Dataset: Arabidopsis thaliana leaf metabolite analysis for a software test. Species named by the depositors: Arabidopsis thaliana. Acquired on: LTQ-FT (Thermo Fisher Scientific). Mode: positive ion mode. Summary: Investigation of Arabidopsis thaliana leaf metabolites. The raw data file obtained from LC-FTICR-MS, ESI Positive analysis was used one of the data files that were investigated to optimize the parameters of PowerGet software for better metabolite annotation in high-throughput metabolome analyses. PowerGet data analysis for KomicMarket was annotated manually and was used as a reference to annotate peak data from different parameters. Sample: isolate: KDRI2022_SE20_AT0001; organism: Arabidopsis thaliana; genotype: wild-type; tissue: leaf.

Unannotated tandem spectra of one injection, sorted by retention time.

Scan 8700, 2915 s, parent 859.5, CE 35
peak 349.3 / 4, peak 519.2 / 5, peak 533.3 / 100, peak 534.3 / 4, peak 567.3 / 95, peak 568.3 / 4, peak 581.4 / 3, peak 697.4 / 3

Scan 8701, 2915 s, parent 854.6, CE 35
peak 533.2 / 100, peak 534.3 / 31, peak 561.3 / 51, peak 562.3 / 22, peak 625.5 / 4, peak 643.2 / 4, peak 691.4 / 3, peak 787.3 / 2

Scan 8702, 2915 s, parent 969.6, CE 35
peak 347.1 / 2, peak 405.2 / 3, peak 497.4 / 7, peak 551.3 / 5, peak 659.4 / 100, peak 660.4 / 7, peak 713.3 / 31, peak 714.5 / 3, peak 807.5 / 11, peak 899.6 / 6, peak 946.2 / 2, peak 951.3 / 3

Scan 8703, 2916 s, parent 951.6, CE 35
peak 458.9 / 4, peak 477.5 / 2, peak 517.4 / 3, peak 526.5 / 4, peak 533.2 / 3, peak 577.1 / 7, peak 594.6 / 2, peak 597.2 / 10, peak 605.0 / 3, peak 613.1 / 3, peak 627.3 / 4, peak 639.3 / 6, peak 641.2 / 11, peak 655.3 / 5, peak 659.3 / 100, peak 660.2 / 10, peak 663.4 / 12, peak 667.8 / 3, peak 669.8 / 4, peak 673.1 / 4, peak 681.4 / 5, peak 695.7 / 3, peak 739.6 / 4, peak 751.5 / 6, peak 779.6 / 3, peak 794.9 / 3, peak 807.4 / 51, peak 821.3 / 5, peak 825.6 / 7, peak 847.6 / 2, peak 863.6 / 3, peak 891.3 / 13, peak 892.4 / 3, peak 915.2 / 3, peak 919.4 / 17, peak 933.8 / 6

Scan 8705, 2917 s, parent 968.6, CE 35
peak 405.1 / 12, peak 616.5 / 7, peak 643.5 / 17, peak 644.5 / 7, peak 657.1 / 15, peak 658.6 / 16, peak 659.3 / 100, peak 660.5 / 8, peak 661.5 / 11, peak 675.3 / 15, peak 676.3 / 6, peak 685.3 / 7, peak 686.4 / 7, peak 687.4 / 9, peak 690.2 / 6, peak 711.2 / 19, peak 712.3 / 8, peak 713.3 / 67, peak 714.3 / 7, peak 725.5 / 7, peak 741.3 / 8, peak 743.4 / 16, peak 771.6 / 9, peak 784.8 / 9, peak 796.6 / 7, peak 797.9 / 6, peak 805.8 / 15, peak 806.6 / 7, peak 807.7 / 13, peak 854.6 / 7, peak 864.7 / 9, peak 881.8 / 20, peak 899.0 / 7, peak 908.4 / 11, peak 949.5 / 14, peak 950.4 / 15

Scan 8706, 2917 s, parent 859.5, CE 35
peak 349.4 / 3, peak 363.3 / 4, peak 519.4 / 17, peak 533.3 / 97, peak 534.2 / 4, peak 567.3 / 100, peak 568.5 / 4, peak 581.3 / 10, peak 697.4 / 5, peak 775.3 / 2

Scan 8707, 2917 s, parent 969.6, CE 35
peak 405.2 / 4, peak 497.2 / 5, peak 551.1 / 2, peak 659.3 / 100, peak 660.4 / 5, peak 713.3 / 34, peak 807.4 / 13, peak 909.4 / 3, peak 951.1 / 6

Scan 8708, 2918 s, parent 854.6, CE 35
peak 533.3 / 100, peak 534.3 / 37, peak 561.2 / 46, peak 562.2 / 21, peak 563.2 / 3, peak 691.3 / 3, peak 692.4 / 3

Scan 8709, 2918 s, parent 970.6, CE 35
peak 331.2 / 2, peak 332.1 / 2, peak 348.2 / 2, peak 356.3 / 10, peak 407.5 / 3, peak 481.3 / 2, peak 495.5 / 9, peak 497.4 / 4, peak 498.3 / 3, peak 519.6 / 4, peak 552.3 / 5, peak 617.4 / 2, peak 659.3 / 65, peak 660.3 / 100, peak 661.3 / 8, peak 676.2 / 5, peak 693.7 / 2, peak 713.3 / 21, peak 714.3 / 25, peak 715.3 / 7, peak 729.2 / 3, peak 782.3 / 2, peak 807.3 / 7, peak 808.6 / 14, peak 811.5 / 2, peak 814.6 / 2, peak 841.7 / 2, peak 869.8 / 4, peak 899.8 / 2, peak 900.6 / 5, peak 910.6 / 3, peak 952.8 / 6

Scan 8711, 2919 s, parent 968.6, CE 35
peak 405.5 / 13, peak 486.3 / 9, peak 497.3 / 10, peak 551.1 / 10, peak 626.3 / 8, peak 643.3 / 9, peak 644.3 / 13, peak 657.5 / 22, peak 659.4 / 100, peak 660.3 / 23, peak 675.4 / 19, peak 686.5 / 13, peak 711.3 / 39, peak 712.4 / 35, peak 713.4 / 86, peak 714.3 / 12, peak 715.4 / 8, peak 719.0 / 8, peak 725.5 / 9, peak 741.4 / 23, peak 743.5 / 11, peak 750.5 / 8, peak 805.5 / 17, peak 806.5 / 13, peak 807.6 / 26, peak 826.3 / 10, peak 853.5 / 15, peak 863.8 / 13, peak 864.5 / 9, peak 870.4 / 13, peak 880.2 / 8, peak 881.6 / 17, peak 898.4 / 14, peak 913.9 / 8, peak 935.5 / 15, peak 949.6 / 28

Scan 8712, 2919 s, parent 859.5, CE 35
peak 349.3 / 3, peak 363.2 / 8, peak 497.0 / 2, peak 519.3 / 42, peak 533.2 / 100, peak 534.3 / 6, peak 567.3 / 97, peak 568.3 / 4, peak 581.2 / 21, peak 697.4 / 3, peak 775.4 / 3

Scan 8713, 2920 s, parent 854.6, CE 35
peak 533.2 / 100, peak 534.2 / 46, peak 535.2 / 2, peak 561.2 / 44, peak 562.2 / 24, peak 563.3 / 2

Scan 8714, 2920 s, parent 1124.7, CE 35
peak 994.6 / 6, peak 995.6 / 8, peak 1037.6 / 3, peak 1038.6 / 4, peak 1065.6 / 70, peak 1066.6 / 100, peak 1095.5 / 2, peak 1096.6 / 3, peak 1105.6 / 15, peak 1106.6 / 25

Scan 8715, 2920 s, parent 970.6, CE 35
peak 346.8 / 3, peak 494.3 / 4, peak 495.2 / 7, peak 495.8 / 7, peak 497.4 / 6, peak 498.1 / 6, peak 543.2 / 3, peak 544.7 / 3, peak 628.3 / 6, peak 631.3 / 4, peak 659.2 / 71, peak 660.4 / 100, peak 661.4 / 7, peak 679.5 / 4, peak 680.7 / 8, peak 686.7 / 4, peak 688.8 / 5, peak 713.3 / 23, peak 714.4 / 38, peak 715.7 / 3, peak 753.6 / 3, peak 771.4 / 3, peak 774.5 / 3, peak 808.1 / 13, peak 808.8 / 15, peak 809.5 / 5, peak 813.3 / 8, peak 814.6 / 5, peak 832.7 / 3, peak 860.0 / 3, peak 868.1 / 3, peak 881.8 / 4, peak 900.5 / 9, peak 926.4 / 3, peak 952.7 / 6, peak 954.0 / 7

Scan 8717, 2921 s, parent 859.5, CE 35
peak 363.3 / 12, peak 497.2 / 4, peak 519.3 / 58, peak 533.3 / 100, peak 534.3 / 5, peak 567.3 / 81, peak 568.2 / 4, peak 581.3 / 28, peak 679.5 / 2, peak 697.4 / 7, peak 775.5 / 6

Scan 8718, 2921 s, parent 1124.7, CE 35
peak 864.5 / 2, peak 994.6 / 4, peak 995.5 / 7, peak 1037.7 / 2, peak 1038.6 / 4, peak 1065.6 / 54, peak 1066.6 / 100, peak 1095.7 / 2, peak 1096.6 / 4, peak 1105.7 / 12, peak 1106.6 / 26

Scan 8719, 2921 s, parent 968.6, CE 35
peak 551.6 / 9, peak 555.5 / 6, peak 593.3 / 12, peak 644.3 / 7, peak 657.4 / 15, peak 658.3 / 10, peak 659.3 / 100, peak 660.3 / 9, peak 671.4 / 7, peak 674.7 / 13, peak 676.4 / 18, peak 685.4 / 12, peak 687.5 / 6, peak 711.2 / 14, peak 712.2 / 10, peak 713.4 / 56, peak 714.5 / 9, peak 743.3 / 6, peak 750.6 / 9, peak 768.2 / 10, peak 771.5 / 24, peak 772.3 / 7, peak 782.3 / 7, peak 805.2 / 10, peak 806.4 / 6, peak 807.3 / 20, peak 849.2 / 6, peak 853.6 / 12, peak 854.7 / 7, peak 870.5 / 7, peak 881.6 / 11, peak 887.2 / 7, peak 890.1 / 10, peak 908.3 / 7, peak 909.1 / 8, peak 950.4 / 21

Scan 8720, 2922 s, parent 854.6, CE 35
peak 533.3 / 100, peak 534.3 / 43, peak 561.3 / 49, peak 562.2 / 23, peak 691.4 / 2

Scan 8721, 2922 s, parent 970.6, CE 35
peak 406.1 / 4, peak 495.3 / 9, peak 535.2 / 3, peak 544.1 / 4, peak 586.2 / 4, peak 628.2 / 6, peak 644.4 / 5, peak 657.1 / 6, peak 658.6 / 18, peak 659.4 / 52, peak 660.3 / 100, peak 674.1 / 5, peak 678.4 / 8, peak 680.5 / 7, peak 686.6 / 6, peak 687.6 / 6, peak 689.9 / 9, peak 713.4 / 39, peak 714.4 / 27, peak 715.3 / 8, peak 738.3 / 6, peak 741.8 / 8, peak 746.5 / 5, peak 768.2 / 10, peak 790.4 / 4, peak 807.1 / 6, peak 808.4 / 33, peak 809.7 / 7, peak 814.4 / 5, peak 839.4 / 5, peak 853.8 / 4, peak 860.5 / 5, peak 885.7 / 4, peak 911.0 / 4, peak 942.3 / 4, peak 952.1 / 7

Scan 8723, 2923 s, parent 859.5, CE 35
peak 349.3 / 2, peak 363.2 / 9, peak 497.3 / 5, peak 519.3 / 46, peak 533.3 / 100, peak 534.2 / 3, peak 537.3 / 2, peak 567.3 / 60, peak 568.3 / 3, peak 581.2 / 23, peak 697.4 / 7, peak 775.3 / 4, peak 829.5 / 4

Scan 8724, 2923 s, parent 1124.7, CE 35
peak 994.5 / 5, peak 995.6 / 7, peak 1038.6 / 4, peak 1065.6 / 48, peak 1066.6 / 100, peak 1096.7 / 4, peak 1105.6 / 11, peak 1106.6 / 25

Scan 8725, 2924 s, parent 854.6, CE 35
peak 533.2 / 100, peak 534.2 / 49, peak 561.3 / 45, peak 562.3 / 24

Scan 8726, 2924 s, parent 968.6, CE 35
peak 602.2 / 9, peak 627.2 / 8, peak 643.4 / 33, peak 657.4 / 44, peak 658.4 / 15, peak 659.4 / 100, peak 660.2 / 13, peak 673.1 / 11, peak 675.3 / 16, peak 676.4 / 8, peak 686.4 / 6, peak 702.4 / 15, peak 709.7 / 9, peak 711.2 / 19, peak 712.9 / 10, peak 713.5 / 38, peak 714.5 / 22, peak 725.7 / 8, peak 741.3 / 13, peak 743.1 / 13, peak 743.9 / 11, peak 750.4 / 9, peak 751.5 / 15, peak 757.3 / 7, peak 805.4 / 17, peak 806.7 / 11, peak 807.6 / 17, peak 814.5 / 6, peak 839.4 / 23, peak 852.2 / 7, peak 854.0 / 27, peak 854.7 / 8, peak 858.3 / 7, peak 864.6 / 8, peak 882.0 / 16, peak 950.7 / 13

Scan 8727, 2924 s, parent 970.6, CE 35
peak 356.8 / 9, peak 406.2 / 8, peak 495.5 / 8, peak 497.4 / 19, peak 498.4 / 8, peak 534.2 / 10, peak 560.4 / 7, peak 646.3 / 18, peak 655.4 / 9, peak 657.7 / 12, peak 659.4 / 85, peak 660.3 / 100, peak 676.4 / 11, peak 685.0 / 9, peak 688.3 / 14, peak 692.4 / 7, peak 713.8 / 21, peak 714.4 / 42, peak 715.4 / 11, peak 732.2 / 15, peak 743.5 / 10, peak 744.1 / 9, peak 784.5 / 8, peak 807.4 / 8, peak 813.4 / 10, peak 830.4 / 7, peak 855.8 / 10, peak 885.6 / 13, peak 899.8 / 8, peak 901.5 / 9, peak 910.7 / 13, peak 911.4 / 9, peak 912.5 / 17, peak 920.4 / 9, peak 923.7 / 11, peak 952.3 / 63

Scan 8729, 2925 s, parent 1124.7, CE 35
peak 864.5 / 2, peak 994.5 / 3, peak 995.6 / 8, peak 1038.7 / 4, peak 1065.8 / 35, peak 1066.6 / 100, peak 1096.7 / 4, peak 1105.7 / 8, peak 1106.6 / 27

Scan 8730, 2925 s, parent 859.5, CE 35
peak 349.2 / 2, peak 363.2 / 4, peak 519.3 / 21, peak 533.2 / 100, peak 534.2 / 3, peak 567.3 / 59, peak 568.3 / 2, peak 581.3 / 14, peak 697.5 / 4, peak 775.5 / 2, peak 829.4 / 2

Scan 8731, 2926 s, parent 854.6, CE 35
peak 533.2 / 100, peak 534.2 / 30, peak 561.3 / 47, peak 562.3 / 17, peak 691.4 / 2

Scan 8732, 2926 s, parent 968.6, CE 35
peak 409.5 / 10, peak 421.2 / 10, peak 503.8 / 10, peak 533.4 / 12, peak 615.1 / 10, peak 616.2 / 10, peak 643.5 / 10, peak 657.4 / 77, peak 658.4 / 19, peak 659.5 / 100, peak 660.3 / 33, peak 675.6 / 25, peak 687.4 / 29, peak 697.4 / 10, peak 711.2 / 32, peak 712.6 / 40, peak 713.2 / 75, peak 714.2 / 22, peak 725.5 / 10, peak 741.7 / 19, peak 743.5 / 13, peak 749.5 / 17, peak 750.3 / 11, peak 751.5 / 21, peak 772.3 / 16, peak 806.5 / 20, peak 807.8 / 11, peak 853.6 / 53, peak 855.6 / 22, peak 881.1 / 15, peak 882.1 / 28, peak 883.1 / 19, peak 909.8 / 11, peak 939.5 / 26, peak 949.6 / 21, peak 950.5 / 46

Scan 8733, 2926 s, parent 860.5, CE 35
peak 349.3 / 3, peak 363.2 / 3, peak 519.3 / 17, peak 520.3 / 9, peak 533.2 / 100, peak 534.3 / 52, peak 535.4 / 2, peak 567.2 / 56, peak 568.2 / 33, peak 581.2 / 10, peak 582.3 / 5, peak 698.4 / 4, peak 830.6 / 3

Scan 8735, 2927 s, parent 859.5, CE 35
peak 349.2 / 3, peak 363.3 / 2, peak 519.3 / 12, peak 533.2 / 100, peak 534.2 / 4, peak 537.3 / 2, peak 567.2 / 61, peak 568.4 / 3, peak 581.2 / 7, peak 697.4 / 3, peak 775.4 / 3, peak 829.5 / 3

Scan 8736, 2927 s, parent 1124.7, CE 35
peak 994.5 / 4, peak 995.5 / 7, peak 1038.6 / 4, peak 1065.7 / 44, peak 1066.6 / 100, peak 1096.6 / 4, peak 1105.8 / 11, peak 1106.7 / 24

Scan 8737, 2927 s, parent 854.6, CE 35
peak 533.2 / 100, peak 534.2 / 39, peak 561.3 / 41, peak 562.3 / 16

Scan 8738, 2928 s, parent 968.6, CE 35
peak 347.2 / 7, peak 460.3 / 7, peak 593.5 / 23, peak 594.3 / 17, peak 597.2 / 9, peak 628.3 / 10, peak 631.3 / 7, peak 643.7 / 10, peak 657.2 / 100, peak 658.4 / 44, peak 659.2 / 31, peak 660.3 / 22, peak 669.3 / 8, peak 674.2 / 7, peak 675.3 / 6, peak 688.1 / 8, peak 711.4 / 12, peak 712.2 / 32, peak 713.2 / 26, peak 714.5 / 12, peak 741.6 / 23, peak 742.5 / 7, peak 805.4 / 14, peak 806.8 / 28, peak 807.5 / 12, peak 827.9 / 8, peak 830.3 / 6, peak 836.2 / 8, peak 853.5 / 30, peak 854.6 / 17, peak 863.5 / 9, peak 882.2 / 11, peak 908.8 / 11, peak 921.8 / 8, peak 950.1 / 16, peak 950.8 / 14

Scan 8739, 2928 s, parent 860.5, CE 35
peak 349.3 / 3, peak 363.2 / 2, peak 519.3 / 10, peak 520.3 / 3, peak 533.3 / 100, peak 534.2 / 33, peak 567.2 / 56, peak 568.3 / 20, peak 581.2 / 7, peak 697.4 / 2, peak 829.5 / 3

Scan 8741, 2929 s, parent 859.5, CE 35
peak 363.3 / 2, peak 519.2 / 8, peak 533.2 / 100, peak 534.3 / 2, peak 537.2 / 3, peak 567.2 / 69, peak 568.3 / 2, peak 581.4 / 6, peak 697.3 / 3, peak 829.5 / 3

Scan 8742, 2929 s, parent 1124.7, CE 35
peak 994.6 / 3, peak 995.6 / 6, peak 1038.6 / 4, peak 1065.6 / 24, peak 1066.6 / 100, peak 1096.7 / 3, peak 1105.7 / 5, peak 1106.6 / 26

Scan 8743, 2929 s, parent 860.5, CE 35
peak 349.2 / 3, peak 519.3 / 7, peak 520.3 / 2, peak 533.3 / 100, peak 534.2 / 29, peak 537.2 / 2, peak 567.3 / 63, peak 568.3 / 20, peak 581.3 / 7, peak 582.4 / 2, peak 697.4 / 3, peak 829.4 / 3

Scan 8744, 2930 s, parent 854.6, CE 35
peak 533.3 / 100, peak 534.3 / 39, peak 561.3 / 46, peak 562.3 / 18, peak 691.4 / 3

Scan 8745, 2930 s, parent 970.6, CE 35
peak 317.0 / 7, peak 460.3 / 13, peak 497.2 / 15, peak 643.9 / 33, peak 655.3 / 10, peak 657.5 / 24, peak 658.3 / 24, peak 659.6 / 28, peak 660.4 / 89, peak 661.3 / 21, peak 679.1 / 8, peak 688.3 / 20, peak 695.2 / 8, peak 713.4 / 56, peak 714.3 / 100, peak 715.4 / 11, peak 716.4 / 20, peak 727.7 / 9, peak 782.7 / 9, peak 797.4 / 8, peak 806.0 / 11, peak 808.1 / 11, peak 809.1 / 17, peak 813.4 / 10, peak 819.4 / 13, peak 839.7 / 11, peak 854.3 / 8, peak 866.1 / 9, peak 881.6 / 13, peak 903.5 / 9, peak 909.2 / 10, peak 910.6 / 12, peak 922.6 / 8, peak 929.9 / 12, peak 934.2 / 7, peak 951.9 / 33

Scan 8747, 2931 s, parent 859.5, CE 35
peak 349.3 / 3, peak 519.2 / 7, peak 533.3 / 100, peak 534.2 / 3, peak 537.3 / 3, peak 567.3 / 70, peak 568.3 / 3, peak 581.3 / 8, peak 697.4 / 3, peak 829.5 / 3
